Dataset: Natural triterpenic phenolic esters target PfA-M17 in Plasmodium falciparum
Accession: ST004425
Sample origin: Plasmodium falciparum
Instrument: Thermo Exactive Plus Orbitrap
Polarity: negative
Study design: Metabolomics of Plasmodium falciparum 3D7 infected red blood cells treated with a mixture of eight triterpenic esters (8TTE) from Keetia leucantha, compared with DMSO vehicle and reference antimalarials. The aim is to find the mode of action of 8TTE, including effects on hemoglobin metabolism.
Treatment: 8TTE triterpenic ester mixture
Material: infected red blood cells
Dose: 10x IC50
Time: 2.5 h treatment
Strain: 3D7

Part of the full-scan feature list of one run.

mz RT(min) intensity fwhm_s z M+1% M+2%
297.242 21.05 5.1e5 7 - - -
472.330 21.05 4.9e5 7 - - -
597.520 21.06 2.5e6 5 1 38 -
343.296 21.06 1.2e6 5 1 22 -
568.431 21.06 1.2e6 6 1 32 -
496.374 21.06 6.3e5 8 1 33 -
445.327 21.06 4.5e5 7 - - -
612.494 21.07 5.6e5 4 1 33 -
465.332 21.08 3.6e6 7 1 29 4
399.358 21.08 1.9e6 8 1 24 -
471.347 21.08 1.8e6 5 1 32 -
368.327 21.08 9.6e5 6 - - -
404.304 21.08 7.7e5 7 - - -
374.265 21.08 7.6e5 6 - - -
593.525 21.08 5.6e5 5 1 36 -
337.285 21.09 2.2e6 8 1 20 -
544.267 21.10 4.7e5 5 1 30 -
373.262 21.11 1.7e6 6 - - -
375.259 21.11 6.7e5 7 - - -
387.322 21.11 4.7e5 5 - - -
755.661 21.12 5.6e5 5 1 41 -
399.322 21.13 2.1e6 7 1 23 -
367.296 21.13 1.3e6 6 1 23 -
457.364 21.13 8.2e5 8 1 24 -
568.504 21.13 8.0e5 15 1 36 -
475.391 21.14 2.0e6 5 1 26 -
471.379 21.14 1.4e6 7 1 27 -
474.395 21.14 5.0e5 5 - - -
519.398 21.14 4.8e5 6 1 29 -
397.342 21.15 5.2e5 6 1 24 -
339.301 21.15 4.8e5 8 1 27 -
469.363 21.16 4.2e6 12 1 28 5
384.275 21.16 2.9e6 5 1 23 -
380.280 21.16 4.8e5 6 - - -
324.254 21.16 4.6e5 7 - - -
365.280 21.17 2.2e6 6 1 23 -
445.319 21.18 9.1e5 8 1 28 26
409.343 21.18 6.0e5 15 1 31 -
381.311 21.18 4.5e5 8 - - -
469.331 21.19 2.6e6 9 1 30 -
453.369 21.19 1.4e6 10 1 28 -
485.358 21.19 1.1e6 8 1 28 -
461.314 21.19 6.5e5 6 1 24 -
443.348 21.19 6.1e5 11 1 26 -
430.327 21.19 5.4e5 6 - - -
370.278 21.19 4.7e5 7 - - -
338.269 21.19 4.7e5 7 - - -
424.354 21.19 4.2e5 8 - - -
444.343 21.19 4.1e5 7 - - -
334.239 21.20 1.3e6 5 1 14 -
414.285 21.20 6.1e5 18 1 27 -
263.164 21.21 2.9e6 6 1 18 -
311.222 21.21 4.5e5 5 - - -
430.280 21.22 2.0e6 6 1 23 -
486.390 21.22 9.9e5 29 1 32 -
359.291 21.22 6.1e5 8 1 18 -
451.353 21.22 6.0e5 12 1 29 -
376.262 21.23 2.1e6 5 1 22 -
443.384 21.23 1.3e6 6 1 29 -
378.337 21.23 9.5e5 7 1 23 -
457.400 21.23 7.2e5 8 1 30 -
428.337 21.23 5.7e5 5 1 26 -
340.285 21.23 5.6e5 5 - - -
435.322 21.23 4.7e5 7 - - -
414.313 21.23 4.2e5 7 - - -
401.337 21.23 1.0e6 7 - - -
433.307 21.23 9.9e5 6 1 20 -
493.327 21.23 5.3e5 6 1 25 -
443.304 21.25 1.4e6 6 1 30 32
297.243 21.25 5.7e5 6 1 22 -
495.379 21.25 5.4e5 7 1 27 -
399.358 21.26 1.2e6 5 1 23 -
481.400 21.27 1.9e6 7 1 29 -
393.312 21.28 7.9e5 9 1 27 -
470.359 21.29 6.5e5 6 1 24 87
465.332 21.30 2.8e6 6 1 29 -
672.187 21.30 8.2e5 11 1 35 -
368.280 21.30 6.9e5 12 - - -
773.532 21.30 6.1e5 61 1 48 -
790.124 21.30 5.4e5 11 - - -
337.205 21.30 5.3e5 5 - - -
644.191 21.30 4.2e5 9 1 39 -
647.393 21.31 3.6e6 9 1 48 10
630.176 21.31 5.3e5 9 1 36 -
319.227 21.32 2.8e6 9 1 21 -
399.286 21.32 1.7e6 6 1 23 -
404.304 21.33 1.3e6 5 - - -
431.311 21.33 1.2e6 5 1 23 -
407.268 21.33 6.1e5 5 - - -
406.301 21.33 4.2e5 5 1 26 -
428.348 21.34 1.3e6 5 1 25 -
368.327 21.34 5.3e5 5 1 25 -
425.301 21.35 2.1e6 6 1 23 -
415.306 21.35 6.0e5 7 1 27 -
384.254 21.36 8.5e5 5 1 27 -
339.199 21.36 5.7e5 8 - - -
290.175 21.36 4.2e5 5 - - -
475.391 21.37 4.2e6 7 1 27 3
474.395 21.37 1.1e6 7 - - -
407.327 21.38 2.6e6 6 1 26 -
283.263 21.38 1.5e6 12 1 20 -
519.398 21.38 7.4e5 6 1 27 -
439.353 21.38 5.8e5 6 1 23 -
306.243 21.38 4.8e5 5 - - -
526.457 21.39 1.9e6 18 1 32 5
373.262 21.39 5.9e5 7 1 21 -
423.321 21.40 2.9e6 7 1 27 4
337.285 21.40 2.9e6 8 1 22 -
412.318 21.40 8.0e5 5 1 26 -
522.282 21.40 5.2e5 5 1 33 -
272.222 21.40 3.1e6 5 1 15 -
357.311 21.40 1.6e6 6 1 22 -
432.383 21.40 1.5e6 7 1 31 -
495.343 21.40 1.3e6 6 1 32 -
411.359 21.40 8.5e5 8 1 25 -
417.332 21.40 8.1e5 5 1 25 -
617.383 21.41 2.9e6 6 1 43 10
471.347 21.41 2.1e6 6 1 35 -
528.473 21.41 5.1e5 7 1 29 -
769.676 21.42 2.0e6 5 1 49 13
469.436 21.42 1.6e6 8 1 32 -
340.248 21.42 5.1e5 6 1 24 -
290.212 21.43 4.4e5 5 - - -
342.264 21.45 4.7e5 5 - - -
443.348 21.46 3.5e6 5 1 29 4
418.290 21.46 1.0e6 7 1 11 -
353.280 21.46 1.0e6 7 1 24 -
473.322 21.46 8.7e5 5 1 24 -
515.405 21.46 4.5e5 5 - - -
401.301 21.47 3.6e6 7 1 22 -
582.447 21.47 2.8e6 6 1 35 8
445.327 21.47 8.5e5 6 1 25 -
297.254 21.47 4.6e5 6 - - -
481.363 21.48 7.3e5 12 1 28 -
339.301 21.48 5.4e5 7 - - -
468.379 21.49 7.5e5 7 1 30 -
480.308 21.52 1.8e6 10 1 23 -
383.291 21.52 6.9e5 8 1 21 -
386.290 21.52 4.7e5 6 1 28 -
582.376 21.53 3.3e6 11 1 34 -
818.493 21.53 5.0e5 5 1 44 31
488.410 21.54 3.0e6 6 - - -
533.413 21.54 1.9e6 6 1 32 5
459.335 21.54 7.1e5 5 1 27 31
503.422 21.54 6.5e5 5 1 29 -
254.248 21.55 4.7e6 6 1 17 -
855.785 21.55 2.8e6 5 1 55 15
532.417 21.55 9.2e5 6 - - -
346.240 21.56 1.1e6 5 1 16 -
647.394 21.57 2.2e6 9 1 46 11
286.238 21.57 1.1e6 6 1 18 -
522.282 21.58 7.0e5 6 1 28 -
324.254 21.60 1.2e6 5 1 21 -
354.264 21.60 6.1e5 10 1 22 -
338.269 21.61 9.7e5 6 1 23 -
373.270 21.61 8.3e5 5 1 18 15
266.212 21.61 5.4e5 6 1 17 -
379.296 21.63 5.9e5 6 1 24 -
343.265 21.64 2.0e6 9 1 20 -
399.286 21.64 5.2e5 7 - - -
342.269 21.64 4.8e5 9 - - -
475.391 21.65 3.4e6 5 1 25 4
474.395 21.65 8.6e5 5 - - -
519.398 21.65 8.1e5 6 1 25 -
455.421 21.66 1.0e6 6 1 29 -
272.223 21.67 1.0e6 6 1 15 -
435.322 21.67 6.6e5 6 1 29 -
459.335 21.67 6.6e5 6 1 27 27
421.306 21.67 6.5e5 7 1 26 -
428.312 21.68 2.5e6 6 1 23 -
624.433 21.68 6.5e5 6 1 36 -
423.358 21.68 4.6e5 6 1 27 -
600.388 21.68 4.2e5 6 1 32 32
445.327 21.70 4.8e5 6 1 25 -
359.291 21.71 3.0e6 14 1 20 -
299.270 21.71 1.4e6 14 1 18 -
427.317 21.71 4.4e5 17 1 24 -
498.390 21.72 4.5e5 6 1 26 -
492.405 21.74 4.7e5 7 1 33 -
385.343 21.74 2.0e6 5 1 23 -
500.277 21.76 8.4e5 5 1 29 -
382.296 21.76 6.0e5 6 1 24 -
385.307 21.77 8.6e5 6 1 25 -
469.400 21.77 6.6e5 6 1 28 -
468.332 21.77 5.5e5 8 1 26 -
521.395 21.79 1.1e6 6 1 32 -
484.375 21.79 7.7e5 7 1 27 -
334.238 21.81 1.2e6 6 1 21 -
485.359 21.83 1.6e6 6 1 30 5
406.343 21.84 9.1e5 9 - - -
384.254 21.85 8.0e5 5 1 26 -
455.348 21.85 7.5e5 7 1 26 -
455.385 21.86 1.6e6 24 1 29 4
434.290 21.86 6.0e5 7 1 24 -
311.270 21.86 4.6e5 5 1 18 -
373.306 21.89 4.7e5 6 1 20 -
317.211 21.90 6.5e5 25 1 25 -
498.353 21.90 5.2e5 6 1 26 -
411.322 21.91 3.1e6 6 1 25 -
415.353 21.91 1.9e6 12 1 24 -
413.338 21.91 4.8e5 8 1 25 -
503.422 21.92 5.8e5 5 1 30 -
488.410 21.93 3.0e6 6 - - -
855.785 21.93 2.6e6 5 1 62 17
765.681 21.93 9.5e5 4 1 49 12
533.413 21.94 1.7e6 7 1 27 6
532.417 21.94 9.5e5 6 - - -
337.285 21.94 6.2e5 6 1 22 -
839.754 21.94 4.3e5 5 1 52 -
463.366 21.94 4.2e5 7 1 31 33
269.248 21.95 2.3e6 11 1 19 -
783.692 21.95 1.0e6 5 1 52 14
443.348 21.95 4.4e5 7 1 28 -
400.306 21.96 2.8e6 6 1 25 3
471.379 21.96 2.0e6 7 1 29 5
835.532 21.96 1.2e6 37 1 50 -
758.496 21.96 5.0e5 43 1 47 -
391.273 21.96 2.7e6 5 1 23 32
447.335 21.96 1.3e6 6 1 28 82
483.379 21.96 1.1e6 6 1 30 -
339.301 21.96 6.0e5 7 1 22 -
782.496 21.96 5.3e5 39 - - -
429.332 21.98 5.6e5 7 1 25 -
395.363 21.99 6.6e5 7 1 25 -
500.277 21.99 4.4e5 6 1 22 -
370.259 22.00 6.4e5 6 1 22 -
497.395 22.01 5.9e5 7 1 27 -
528.272 22.02 5.2e5 5 1 29 -
395.291 22.03 4.4e5 8 1 26 -
354.264 22.04 7.5e5 9 1 22 -
466.364 22.04 7.3e5 6 1 28 -
482.395 22.06 4.6e5 6 1 29 -
568.504 22.07 6.1e5 17 1 37 -
387.322 22.13 7.4e5 13 - - -
357.312 22.14 6.2e5 12 1 22 -
526.458 22.18 1.7e6 7 1 33 5
457.400 22.18 1.0e6 7 1 28 -
469.437 22.18 6.6e5 5 1 30 -
599.319 22.19 8.3e5 6 1 31 -
492.405 22.21 8.5e5 12 1 32 -
326.270 22.22 8.2e5 6 1 22 -
441.369 22.24 1.2e6 8 1 26 -
417.325 22.24 5.8e5 7 1 24 32
299.201 22.25 4.7e5 5 1 22 -
381.348 22.25 4.6e5 7 1 25 -
524.298 22.27 6.2e5 6 1 28 -
511.303 22.30 1.0e6 6 1 28 -
337.286 22.30 9.2e5 6 1 21 -
448.306 22.31 3.0e6 5 1 29 4
388.285 22.31 4.2e5 6 1 28 -
345.275 22.32 4.0e6 6 1 23 2
447.335 22.32 2.1e6 6 1 26 30
400.306 22.32 1.8e6 6 1 23 3
269.248 22.35 3.8e6 8 1 18 -
372.254 22.35 6.7e5 5 1 24 -
469.400 22.35 5.5e5 7 1 26 -
395.363 22.35 5.1e5 8 1 24 -
401.338 22.37 4.9e5 7 1 27 -
457.400 22.39 2.0e6 7 1 28 4
469.364 22.42 2.0e6 6 1 29 5
445.320 22.42 6.2e5 6 1 26 25
466.364 22.42 5.8e5 6 1 30 -
